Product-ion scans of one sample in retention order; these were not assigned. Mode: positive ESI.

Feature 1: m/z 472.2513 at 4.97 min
MINOR [0-20%]:
108.046 120.082 124.077 138.093 168.068 472.250
MAJOR [20-100%]:
180.104 303.174 347.165

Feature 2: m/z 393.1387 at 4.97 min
MINOR [0-20%]:
81.071 95.051 97.066 119.051 121.030 273.080
MAJOR [20-100%]:
107.051 147.046 149.025 167.036 179.036 197.047 287.095 299.095 393.139

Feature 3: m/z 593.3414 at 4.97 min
MINOR [0-20%]:
136.077 164.073 211.125 212.133 225.142 269.132 270.140 271.147 283.148 345.179 468.254 469.261
MAJOR [20-100%]:
285.163 343.170 344.177 593.340

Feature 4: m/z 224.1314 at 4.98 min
MINOR [0-20%]:
58.066 60.082 77.040 95.050 105.046 113.965 119.051
MAJOR [20-100%]:
79.055 91.055 93.071 121.067 165.057 224.131

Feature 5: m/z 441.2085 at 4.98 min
MINOR [0-20%]:
117.035 149.062
MAJOR [20-100%]:
145.030 177.057 265.159

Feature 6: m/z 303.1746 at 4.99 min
MINOR [0-20%]:
96.082 120.082 121.090 137.062 138.093 303.174
MAJOR [20-100%]:
124.078 180.104

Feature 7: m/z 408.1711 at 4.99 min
MINOR [0-20%]:
69.034 95.050 97.066 127.041 231.068
MAJOR [20-100%]:
105.035 107.051 267.090

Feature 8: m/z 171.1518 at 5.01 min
MINOR [0-20%]:
89.941 93.071 111.082 125.098 130.968 148.979
MAJOR [20-100%]:
55.055 72.045 83.087 89.072 171.151

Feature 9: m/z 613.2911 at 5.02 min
MINOR [0-20%]:
81.071 93.071 95.087 105.071 107.087 119.087 131.087 133.103 145.103 147.119 157.103 159.119 171.119 183.119 185.135 199.151 208.066 213.166 227.146 227.182 516.305
MAJOR [20-100%]:
126.024 209.135 319.246 337.256 462.273 480.284 498.295

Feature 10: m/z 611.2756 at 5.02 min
MINOR [0-20%]:
93.071 119.087 133.103 145.103 157.103 159.119 169.103 171.119 183.119 185.135 197.135 199.150 209.136 227.147 253.163 291.214 353.253 600.053
MAJOR [20-100%]:
126.024 208.066 235.151 317.230 335.241 460.258 478.268 496.277 514.290 531.314

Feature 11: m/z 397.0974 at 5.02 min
MINOR [0-20%]:
97.030 147.046 183.032 272.128 273.078 273.133
MAJOR [20-100%]:
113.025 125.025 153.020 165.020 277.038 397.096

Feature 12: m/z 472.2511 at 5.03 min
MINOR [0-20%]:
108.046 124.077 138.093 168.068 472.250
MAJOR [20-100%]:
180.104 303.174 347.164

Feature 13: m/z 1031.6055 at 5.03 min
MINOR [0-20%]:
81.071 93.071 95.087 105.071 107.087 108.013 119.087 121.103 131.087 133.103 145.103 147.119 157.104 159.119 161.135 173.135 199.151 319.246 337.258 355.267 498.295
MAJOR [20-100%]:
126.024 462.274 480.284

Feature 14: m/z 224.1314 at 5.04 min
MINOR [0-20%]:
58.066 60.082 95.050 105.046 113.965 119.051
MAJOR [20-100%]:
79.055 91.055 93.071 121.066 165.057 224.131

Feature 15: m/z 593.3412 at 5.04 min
MINOR [0-20%]:
136.078 164.073 211.125 212.133 225.142 269.132 270.139 271.148 299.179 468.254 469.263
MAJOR [20-100%]:
285.163 343.170 344.177 593.340

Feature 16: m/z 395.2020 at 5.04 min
MINOR [0-20%]:
107.051 120.083 121.091 164.073 198.095 211.102 254.121 255.092
MAJOR [20-100%]:
124.077 212.110 226.126 271.124 272.132 395.202

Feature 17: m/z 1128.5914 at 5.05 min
MINOR [0-20%]:
95.087 107.087 108.013 119.087 145.103 147.119 157.103 159.119 161.136 171.119 183.120 185.134 199.151 208.067 211.151 213.167 227.183 533.332 579.214
MAJOR [20-100%]:
126.024 209.135 227.145 319.246 337.256 462.273 480.284 498.293 516.304

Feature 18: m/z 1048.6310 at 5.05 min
MINOR [0-20%]:
79.056 81.071 91.056 93.071 95.087 105.071 107.087 131.087 133.103 135.118 145.104 147.119 159.119 161.135 175.150 177.131 199.150 208.068 213.166 319.246 337.257 355.268
MAJOR [20-100%]:
126.024 462.274 480.284 498.296

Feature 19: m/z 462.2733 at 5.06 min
MINOR [0-20%]:
79.055 81.071 91.055 93.071 95.087 97.066 105.071 107.087 119.087 123.082 131.087 133.103 143.087 145.103 147.119 159.119 173.135 175.150 185.135 199.152 213.166 227.182 314.147
MAJOR [20-100%]:
126.024 161.134 319.246 337.256 462.273

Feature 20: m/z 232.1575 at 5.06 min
MINOR [0-20%]:
55.055 57.034 67.055 69.071 73.066 79.055 95.087 101.061 109.103 115.077 123.082 137.098 157.088 174.130 215.132
MAJOR [20-100%]:
97.066 99.045

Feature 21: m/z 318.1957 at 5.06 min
MINOR [0-20%]:
55.055 57.034 59.050 69.071 73.066 79.055 81.071 95.087 109.066 109.103 111.046 113.061 115.077 123.082 125.062 137.098 141.093 147.082 169.088 208.187 255.162 265.146 283.158 318.195
MAJOR [20-100%]:
97.066 99.045 101.061 157.088

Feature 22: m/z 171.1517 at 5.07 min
MINOR [0-20%]:
67.055 89.941 93.071 111.082 125.098 130.968 148.979
MAJOR [20-100%]:
55.055 72.045 83.087 89.072 171.152

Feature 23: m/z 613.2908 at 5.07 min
MINOR [0-20%]:
81.071 93.071 95.087 105.071 107.087 119.087 133.103 145.103 147.119 157.104 159.119 171.119 183.119 185.135 199.151 208.067 211.151 213.167 227.146 227.182 516.306
MAJOR [20-100%]:
126.024 209.135 319.246 337.257 462.273 480.284 498.295

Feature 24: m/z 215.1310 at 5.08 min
MINOR [0-20%]:
55.055 57.034 59.050 67.055 69.071 74.097 79.055 81.071 91.081 101.061 109.103 123.082
MAJOR [20-100%]:
95.087 97.066 99.045

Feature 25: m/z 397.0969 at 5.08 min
MINOR [0-20%]:
97.030 107.051 124.077 129.922 147.046 182.864 183.031 272.130 273.079 342.117 347.939 373.039 376.370
MAJOR [20-100%]:
113.025 125.025 153.020 165.021 277.038 397.095

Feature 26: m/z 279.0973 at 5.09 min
MINOR [0-20%]:
57.071 108.045 129.072 156.015 173.054 204.046
MAJOR [20-100%]:
149.025 201.049 219.060 279.097

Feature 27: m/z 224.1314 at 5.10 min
MINOR [0-20%]:
58.066 60.082 72.082 95.050 105.046 113.965 119.051 155.977
MAJOR [20-100%]:
79.055 91.055 93.071 121.066 165.057 224.131

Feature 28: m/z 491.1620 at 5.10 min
MINOR [0-20%]:
69.035 81.035 85.030 97.030 109.030 119.051 127.041 187.063
MAJOR [20-100%]:
147.046 167.036 287.095

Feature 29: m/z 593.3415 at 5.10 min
MINOR [0-20%]:
55.055 83.087 136.077 164.073 180.104 211.126 212.133 225.142 269.132 270.139 271.148 299.178 343.133 345.179 468.257 469.263
MAJOR [20-100%]:
285.164 343.170 344.177 593.341

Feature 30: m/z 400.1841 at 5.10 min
MINOR [0-20%]:
69.071 81.071 95.087 108.013 109.066 111.119 121.067 139.114 149.062 149.099 163.078 189.094 191.110 247.174 257.157 264.130 275.168 283.210 347.226 400.185
MAJOR [20-100%]:
126.024 137.062 177.094

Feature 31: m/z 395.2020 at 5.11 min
MINOR [0-20%]:
81.071 96.082 106.066 107.051 120.082 124.077 198.094 211.101 213.904 254.121 255.091 270.115 289.159
MAJOR [20-100%]:
212.110 226.125 271.124 272.132 395.201

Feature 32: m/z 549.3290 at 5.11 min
MINOR [0-20%]:
81.071 95.087 105.071 107.050 107.087 133.104 143.087 157.103 171.119 183.118 185.133 188.138 197.136 199.151 227.146 237.167 281.230 307.245 317.230 514.292
MAJOR [20-100%]:
126.024 208.067 335.240 460.257 478.268 496.283

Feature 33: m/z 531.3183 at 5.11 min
MINOR [0-20%]:
55.055 67.055 81.071 85.066 93.071 95.087 105.072 107.087 108.013 133.103 135.118 143.087 145.103 147.119 157.103 159.119 161.134 171.119 177.130 183.119 188.154 208.067 353.251
MAJOR [20-100%]:
126.024 335.241 460.261 478.268 496.280

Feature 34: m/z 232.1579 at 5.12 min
MINOR [0-20%]:
57.035 59.050 67.055 69.071 79.055 95.087 101.061 109.103 123.082 125.061 137.098 157.088 215.130
MAJOR [20-100%]:
97.066 99.045

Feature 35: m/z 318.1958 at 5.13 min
MINOR [0-20%]:
55.055 57.035 59.050 67.055 69.071 73.066 81.071 95.087 99.082 109.066 109.103 111.045 111.082 113.061 119.087 123.082 125.062 127.077 137.098 155.108 165.093 301.168
MAJOR [20-100%]:
97.066 99.045 101.061 115.077 157.088 318.194

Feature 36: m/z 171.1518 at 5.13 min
MINOR [0-20%]:
89.941 93.071 107.952 125.098 130.968 148.979 153.094
MAJOR [20-100%]:
55.055 72.045 83.087 89.072 111.082 171.151

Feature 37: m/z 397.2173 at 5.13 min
MINOR [0-20%]:
55.055 83.087 97.030 107.051 113.025 125.025 126.093 147.046 153.020 165.020 196.115 212.110 273.079 397.216
MAJOR [20-100%]:
272.131 277.038

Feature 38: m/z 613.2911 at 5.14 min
MINOR [0-20%]:
81.071 93.071 95.087 105.071 107.087 119.087 131.087 133.103 145.103 157.104 159.119 171.119 183.119 185.135 199.151 208.067 211.151 213.167 227.146 227.182 319.246 516.305
MAJOR [20-100%]:
126.024 209.135 337.257 462.273 480.284 498.295

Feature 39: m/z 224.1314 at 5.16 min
MINOR [0-20%]:
58.066 60.082 77.039 91.055 95.050 103.056 105.046 113.965 119.051 141.961 155.977 159.972
MAJOR [20-100%]:
79.055 93.071 121.066 165.057 224.131

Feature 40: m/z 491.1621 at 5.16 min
MINOR [0-20%]:
53.040 69.034 81.035 85.030 97.030 99.045 109.030 119.051 127.041 187.063
MAJOR [20-100%]:
147.046 167.036 287.095

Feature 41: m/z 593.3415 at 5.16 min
MINOR [0-20%]:
83.087 107.051 121.090 136.077 164.073 180.104 211.125 212.133 225.142 269.132 270.139 271.150 345.180 468.255 469.264
MAJOR [20-100%]:
285.164 343.170 344.177 593.341

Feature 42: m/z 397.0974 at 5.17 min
MINOR [0-20%]:
55.055 68.998 81.072 83.087 107.050 108.082 119.051 123.046 126.093 167.036 179.037 183.031 198.094 212.109 226.127 285.080
MAJOR [20-100%]:
97.029 113.025 125.025 147.046 153.020 165.021 272.132 273.080 277.038 397.096

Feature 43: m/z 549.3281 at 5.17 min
MINOR [0-20%]:
79.055 97.030 105.035 126.024 145.051 197.135 253.197 496.277
MAJOR [20-100%]:
107.051 108.054 478.268

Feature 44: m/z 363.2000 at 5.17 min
MINOR [0-20%]:
67.055 72.045 78.038 79.056 81.071 85.066 86.098 95.087 99.056 102.039 113.061 114.039 114.093 131.065 132.049 142.088 159.060 162.095 167.073 238.110 261.130
MAJOR [20-100%]:
57.071 149.077 156.104 233.135 345.189

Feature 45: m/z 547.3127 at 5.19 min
MINOR [0-20%]:
79.055 95.087 97.030 105.035 126.024 387.257
MAJOR [20-100%]:
107.051 512.274

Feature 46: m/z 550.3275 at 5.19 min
MINOR [0-20%]:
79.055 81.071 95.050 95.087 97.030 99.045 105.035 105.071 109.055 145.052 145.103 183.119 197.134 461.263 478.268 497.283 515.286
MAJOR [20-100%]:
107.051 108.054 126.024 479.274

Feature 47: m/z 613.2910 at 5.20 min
MINOR [0-20%]:
81.071 93.071 95.087 105.071 107.087 119.087 133.103 145.103 147.119 157.104 159.119 171.119 183.120 185.135 199.151 208.067 211.151 213.167 227.146 227.181 319.246 516.305
MAJOR [20-100%]:
126.024 209.135 337.257 462.273 480.284 498.295

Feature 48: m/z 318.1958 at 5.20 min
MINOR [0-20%]:
55.055 57.034 59.050 69.071 73.066 79.055 81.071 93.071 109.066 109.103 111.082 113.061 119.087 123.082 125.061 127.077 137.098 143.072 155.109 157.089 165.094 301.168 318.194
MAJOR [20-100%]:
95.087 97.066 99.045 101.061 115.077

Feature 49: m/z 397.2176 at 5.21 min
MINOR [0-20%]:
55.055 83.087 97.030 113.025 126.093 147.046 183.031 196.115 198.094 212.110 273.079 285.080 397.217
MAJOR [20-100%]:
125.025 153.020 165.020 272.131 277.038

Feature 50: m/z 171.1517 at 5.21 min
MINOR [0-20%]:
89.941 93.071 100.113 107.087 111.082 125.098 130.968 148.979
MAJOR [20-100%]:
55.055 72.045 83.087 89.072 171.152

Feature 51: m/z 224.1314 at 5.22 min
MINOR [0-20%]:
58.066 60.082 77.040 79.055 91.056 95.051 103.055 113.965 119.051 121.066 141.961 159.971
MAJOR [20-100%]:
93.071 165.057 224.131

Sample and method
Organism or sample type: Mus musculus
Mass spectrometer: Q Exactive
Study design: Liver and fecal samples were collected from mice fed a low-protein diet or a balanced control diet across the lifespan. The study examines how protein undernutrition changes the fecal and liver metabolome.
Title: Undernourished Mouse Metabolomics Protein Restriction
